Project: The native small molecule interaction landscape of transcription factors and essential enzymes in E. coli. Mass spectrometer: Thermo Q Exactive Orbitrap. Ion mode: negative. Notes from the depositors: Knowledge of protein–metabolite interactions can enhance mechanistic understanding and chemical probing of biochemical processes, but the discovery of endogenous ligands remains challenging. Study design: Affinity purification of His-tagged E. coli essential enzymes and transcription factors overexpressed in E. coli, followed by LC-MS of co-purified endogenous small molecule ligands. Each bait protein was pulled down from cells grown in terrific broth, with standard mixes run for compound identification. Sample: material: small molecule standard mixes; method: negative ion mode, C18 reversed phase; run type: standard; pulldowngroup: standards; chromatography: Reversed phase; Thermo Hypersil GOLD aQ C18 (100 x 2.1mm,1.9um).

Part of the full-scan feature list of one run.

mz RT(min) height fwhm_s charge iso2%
241.050 2.61 1.7e4 5 - -
386.854 2.61 1.7e4 11 - -
264.941 2.62 7.7e4 106 - -
331.046 2.62 6.1e4 47 - -
316.054 2.62 6.0e4 35 - -
334.065 2.62 3.6e4 12 - -
224.921 2.62 3.5e4 85 - -
342.880 2.62 2.5e4 36 - -
188.974 2.62 2.2e4 68 - -
271.119 2.62 2.0e4 37 - -
400.869 2.62 1.9e4 12 - -
372.874 2.62 1.7e4 23 - -
267.952 2.62 1.6e4 44 - -
202.989 2.62 1.6e4 10 - -
228.931 2.62 1.6e4 25 - -
263.911 2.62 1.6e4 16 - -
157.050 2.62 1.5e4 24 - -
213.015 2.62 1.4e4 12 - -
349.056 2.64 3.4e4 21 - -
379.103 2.64 2.5e4 12 - -
241.217 2.64 1.8e4 17 - -
199.097 2.64 1.7e4 73 - -
540.761 2.64 1.7e4 71 - -
512.798 2.64 1.4e4 13 - -
342.863 2.66 2.3e4 11 - -
218.986 2.66 1.8e4 9 - -
361.057 2.68 3.6e4 22 - -
220.061 2.68 3.0e4 5 - -
316.898 2.68 2.2e4 56 - -
568.756 2.68 1.7e4 13 - -
514.777 2.68 1.7e4 6 - -
396.839 2.70 3.5e4 57 - -
197.942 2.70 2.5e4 141 - -
426.816 2.71 1.9e4 13 - -
339.887 2.71 1.6e4 59 - -
444.825 2.73 2.0e4 72 - -
476.850 2.73 1.8e4 10 - -
446.873 2.73 1.7e4 7 - -
440.863 2.73 1.7e4 5 - -
386.907 2.73 1.7e4 20 - -
161.947 2.73 1.7e4 5 - -
370.891 2.73 1.7e4 51 - -
407.862 2.73 1.4e4 11 - -
156.051 2.75 5.5e4 32 - -
265.062 2.75 4.0e4 17 - -
317.067 2.75 3.2e4 10 - -
299.056 2.75 2.8e4 5 - -
210.900 2.75 2.1e4 93 - -
213.186 2.75 1.9e4 119 - -
194.930 2.75 1.7e4 10 - -
522.785 2.77 4.9e4 104 - -
266.938 2.77 3.0e4 72 - -
250.961 2.77 2.6e4 45 - -
345.155 2.77 2.2e4 14 - -
225.059 2.77 2.1e4 46 - -
239.074 2.77 1.9e4 26 - -
411.855 2.77 1.9e4 50 - -
320.876 2.77 1.8e4 15 - -
422.821 2.77 1.7e4 9 - -
358.893 2.77 1.7e4 14 - -
404.881 2.77 1.6e4 7 - -
354.880 2.78 2.4e4 69 - -
356.878 2.78 2.2e4 59 - -
418.861 2.78 2.1e4 13 - -
539.066 2.80 2.9e4 7 - -
566.758 2.80 2.6e4 41 - -
467.130 2.82 6.5e4 8 1 -
321.040 2.82 5.2e4 7 - -
337.156 2.82 4.4e4 6 - -
613.066 2.82 3.9e4 6 - -
333.155 2.82 3.3e4 36 - -
567.061 2.82 3.3e4 7 - -
237.088 2.82 2.9e4 6 - -
439.136 2.82 2.4e4 4 - -
385.169 2.82 2.1e4 6 - -
182.988 2.84 5.7e4 49 - -
494.842 2.84 2.4e4 8 - -
410.822 2.84 1.7e4 12 - -
344.912 2.86 2.8e4 52 - -
266.890 2.86 2.3e4 70 - -
480.809 2.87 2.3e4 76 - -
313.165 2.87 2.2e4 16 - -
380.843 2.87 1.9e4 4 - -
258.943 2.87 1.8e4 17 - -
611.177 2.89 1.0e5 4 - -
579.172 2.89 9.1e4 6 1 -
328.902 2.89 2.1e4 63 - -
274.903 2.89 2.0e4 5 - -
376.086 2.91 5.0e4 10 - -
349.092 2.91 3.6e4 5 - -
494.791 2.91 3.5e4 82 - -
328.945 2.91 3.0e4 28 - -
444.858 2.91 2.5e4 31 - -
344.059 2.92 8.9e4 11 - -
370.858 2.92 3.8e4 113 - -
504.808 2.92 3.5e4 57 - -
321.097 2.92 3.0e4 5 - -
332.894 2.92 2.4e4 73 - -
432.840 2.92 2.3e4 64 - -
506.841 2.92 2.0e4 22 - -
199.133 2.92 2.0e4 18 - -
458.841 2.92 2.0e4 25 - -
221.081 2.94 7.6e4 28 - -
240.932 2.94 4.9e4 134 - -
317.160 2.94 4.4e4 57 - -
307.916 2.94 4.3e4 108 - -
176.992 2.94 4.0e4 79 - -
492.828 2.94 3.0e4 26 - -
576.813 2.94 2.9e4 22 - -
183.065 2.94 2.5e4 45 - -
170.067 2.94 2.4e4 30 - -
351.905 2.94 2.2e4 52 - -
185.154 2.94 1.9e4 9 - -
324.888 2.96 6.3e4 165 - -
591.172 2.96 6.2e4 4 - -
227.055 2.96 4.3e4 31 - -
280.101 2.96 4.1e4 10 - -
296.092 2.96 4.0e4 5 - -
326.947 2.96 3.9e4 24 - -
314.901 2.96 3.1e4 68 - -
240.961 2.96 2.9e4 12 - -
407.895 2.96 2.6e4 33 - -
302.961 2.96 2.4e4 11 - -
201.113 2.96 2.4e4 49 - -
363.072 2.96 2.3e4 14 - -
150.953 2.96 2.2e4 70 - -
580.773 2.96 2.1e4 22 - -
214.002 2.98 5.6e4 26 - -
407.192 2.98 3.5e4 14 - -
450.816 2.98 3.5e4 76 - -
345.062 2.98 3.5e4 16 - -
580.793 2.98 2.7e4 10 - -
244.970 2.98 2.3e4 7 - -
328.130 2.98 2.2e4 7 - -
677.156 2.99 7.8e4 4 - -
777.086 2.99 7.5e4 4 - -
211.060 2.99 3.8e4 76 - -
408.839 2.99 2.6e4 36 - -
316.898 2.99 2.1e4 13 - -
347.077 3.01 8.3e4 22 - -
257.139 3.01 5.7e4 53 - -
253.144 3.01 4.0e4 4 - -
163.059 3.01 3.7e4 29 - -
402.969 3.01 3.4e4 18 - -
604.828 3.01 3.2e4 18 - -
291.124 3.01 3.1e4 13 - -
536.819 3.01 3.1e4 22 - -
192.948 3.01 2.8e4 6 - -
379.885 3.01 2.7e4 17 - -
264.934 3.01 2.6e4 29 - -
404.881 3.01 2.1e4 6 - -
557.028 3.03 1.2e5 4 - -
313.148 3.03 8.1e4 9 - -
179.034 3.03 7.6e4 5 - -
529.033 3.03 6.6e4 4 - -
401.968 3.03 5.1e4 4 - -
411.933 3.03 4.0e4 20 - -
386.870 3.03 3.4e4 69 3 -
398.854 3.03 3.3e4 35 - -
362.887 3.03 2.4e4 48 - -
407.880 3.03 2.3e4 24 - -
207.113 3.04 1.2e5 6 - -
451.118 3.04 8.0e4 6 - -
235.995 3.04 7.2e4 17 - -
185.117 3.04 6.3e4 67 - -
399.980 3.04 5.7e4 5 - -
412.929 3.04 4.3e4 21 - -
340.962 3.04 3.2e4 25 - -
540.890 3.04 3.2e4 8 - -
236.984 3.04 3.0e4 10 - -
266.995 3.04 2.9e4 14 - -
308.948 3.04 2.1e4 6 - -
254.977 3.06 9.7e4 27 - -
354.942 3.06 8.3e4 28 - -
325.148 3.06 7.4e4 10 - -
201.076 3.06 6.5e4 10 - -
384.934 3.06 5.2e4 29 - -
368.957 3.06 5.1e4 29 - -
310.909 3.06 4.4e4 104 - -
342.896 3.06 3.9e4 46 - -
484.899 3.06 3.8e4 29 - -
472.820 3.06 3.7e4 52 - -
293.914 3.06 3.0e4 13 - -
494.842 3.06 2.9e4 14 - -
173.117 3.06 2.5e4 18 - -
330.957 3.08 8.2e4 26 - -
550.781 3.08 7.1e4 102 - -
268.993 3.08 3.4e4 18 - -
396.952 3.08 3.0e4 19 - -
356.940 3.09 6.8e4 19 - -
524.783 3.09 4.3e4 63 - -
460.914 3.09 3.1e4 18 - -
560.838 3.09 3.0e4 14 - -
386.835 3.09 3.0e4 8 - -
466.811 3.09 2.6e4 18 - -
391.197 3.09 2.4e4 12 - -
336.853 3.09 2.1e4 5 - -
166.935 3.11 5.5e4 27 - -
342.925 3.11 5.2e4 23 - -
512.894 3.11 4.9e4 32 - -
